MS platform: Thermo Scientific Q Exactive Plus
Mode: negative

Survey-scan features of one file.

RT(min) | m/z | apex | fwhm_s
2.76 | 217.1194 | 2.2e5 | 8
2.76 | 129.0194 | 9.4e4 | 14
2.78 | 145.0507 | 1.2e5 | 13
2.82 | 267.0736 | 8.5e4 | 13
2.83 | 112.9856 | 4.7e5 | 10
2.84 | 89.0245 | 8.5e5 | 4
2.84 | 328.1151 | 8.0e4 | 10
2.86 | 88.9881 | 6.3e5 | 3
2.86 | 113.0244 | 2.2e5 | 8
2.88 | 253.1307 | 5.8e5 | 10
2.88 | 299.1361 | 1.1e5 | 9
2.90 | 147.0122 | 1.2e5 | 22
2.90 | 213.0882 | 1.1e5 | 11
2.90 | 222.0773 | 8.0e4 | 7
2.93 | 158.0823 | 3.8e5 | 16
2.93 | 244.1303 | 9.0e4 | 9
2.98 | 202.0723 | 2.5e5 | 8
3.00 | 201.1246 | 1.6e5 | 7
3.02 | 303.1021 | 1.1e5 | 8
3.03 | 112.9856 | 4.4e5 | 11
3.04 | 158.0823 | 7.6e5 | 9
3.09 | 87.0451 | 2.0e5 | 7
3.09 | 156.0667 | 8.3e4 | 10
3.12 | 218.0460 | 8.0e4 | 16
3.13 | 88.9880 | 6.6e5 | 3
3.16 | 309.1093 | 1.9e5 | 8
3.16 | 270.1097 | 8.8e4 | 8
3.16 | 198.9365 | 4.9e5 | 172
3.16 | 215.0385 | 1.1e5 | 8
3.17 | 226.0359 | 8.1e4 | 8
3.19 | 231.1351 | 4.7e5 | 8
3.19 | 225.0882 | 4.1e5 | 10
3.22 | 88.9880 | 6.8e5 | 5
3.22 | 217.1195 | 1.2e5 | 7
3.28 | 203.0828 | 3.4e5 | 74
3.31 | 117.0557 | 6.1e5 | 11
3.31 | 112.9856 | 4.7e5 | 10
3.32 | 179.0351 | 8.0e4 | 24
3.34 | 88.9880 | 7.0e5 | 8
3.36 | 227.1038 | 1.7e5 | 8
